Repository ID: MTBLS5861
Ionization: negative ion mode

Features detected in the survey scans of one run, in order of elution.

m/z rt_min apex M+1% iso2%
897.625 12.32 1.7e4 - -
972.647 12.32 1.2e4 53 -
847.628 12.35 1.1e5 53 -
845.664 12.35 2.5e4 - -
831.662 12.35 1.9e4 - -
944.618 12.35 1.6e4 - -
631.625 12.35 1.2e4 - -
126.905 12.37 1.7e5 - -
578.554 12.37 9.2e4 41 11
638.576 12.37 4.2e4 46 15
312.872 12.37 2.3e4 - -
869.650 12.37 2.2e4 - -
604.570 12.37 2.1e4 - -
312.896 12.37 1.8e4 - -
313.826 12.37 1.7e4 - -
916.786 12.37 1.1e4 92 -
312.915 12.37 1.0e4 - -
892.152 12.40 4.4e4 - -
776.564 12.40 3.6e4 52 -
804.613 12.40 3.5e4 - -
312.854 12.40 2.8e4 - -
802.580 12.43 5.5e4 70 -
879.655 12.43 4.1e4 76 -
646.617 12.43 4.0e4 50 -
690.644 12.43 3.6e4 48 -
842.677 12.43 3.3e4 55 -
860.644 12.43 2.9e4 - -
600.612 12.43 2.6e4 47 -
630.622 12.43 2.4e4 - -
439.227 12.43 2.0e4 - -
628.606 12.43 1.6e4 - -
616.607 12.43 1.6e4 50 -
461.293 12.43 1.3e4 - -
574.559 12.43 1.2e4 - -
909.126 12.43 1.1e4 - -
908.844 12.46 2.2e5 20 6
909.708 12.46 1.0e5 22 -
608.565 12.46 1.0e5 42 -
808.669 12.46 6.5e4 - -
732.594 12.46 6.2e4 43 -
417.243 12.46 5.4e4 26 -
383.354 12.46 5.1e4 - -
794.574 12.46 4.1e4 60 -
908.883 12.46 4.0e4 62 29
701.516 12.46 3.3e4 - -
830.632 12.46 2.2e4 - -
909.474 12.46 2.2e4 139 -
909.541 12.46 2.2e4 62 42
910.818 12.46 2.2e4 - -
876.657 12.46 2.2e4 - -
909.581 12.46 2.1e4 95 -
909.960 12.46 2.1e4 62 -
365.344 12.46 2.0e4 - -
910.069 12.46 1.9e4 85 -
909.509 12.46 1.8e4 235 -
909.438 12.46 1.8e4 - -
910.030 12.46 1.7e4 77 -
909.996 12.46 1.7e4 54 -
910.106 12.46 1.7e4 51 -
910.141 12.46 1.6e4 - -
909.367 12.46 1.6e4 - -
909.061 12.46 1.6e4 109 -
606.550 12.46 1.4e4 - -
910.212 12.46 1.4e4 94 -
544.512 12.46 1.3e4 - -
327.291 12.46 1.3e4 - -
909.259 12.46 1.3e4 - -
764.564 12.46 1.2e4 - -
909.193 12.46 1.2e4 - -
634.581 12.46 1.2e4 - -
909.297 12.46 1.2e4 92 -
632.603 12.46 1.1e4 - -
910.324 12.46 1.1e4 - -
605.573 12.46 1.0e4 - -
141.017 12.48 5.2e4 - -
903.630 12.48 4.5e4 - -
1052.698 12.48 4.1e4 61 28
660.597 12.48 2.5e4 51 -
491.324 12.48 2.0e4 - -
840.662 12.48 1.9e4 53 -
757.699 12.48 1.7e4 - -
311.296 12.48 1.7e4 - -
817.725 12.48 1.5e4 - -
673.485 12.48 1.5e4 - -
685.522 12.48 1.4e4 - -
675.500 12.48 1.3e4 - -
757.728 12.48 1.3e4 - -
391.290 12.48 1.2e4 - -
817.755 12.48 1.2e4 - -
792.617 12.48 1.0e4 - -
561.366 12.48 1.0e4 - -
820.587 12.51 1.2e5 45 15
782.655 12.51 7.8e4 55 -
367.359 12.51 6.8e4 29 -
519.356 12.51 3.7e4 30 -
463.227 12.51 2.3e4 - -
793.564 12.51 2.0e4 - -
533.335 12.51 2.0e4 - -
139.006 12.51 1.4e4 - -
353.343 12.51 1.4e4 - -
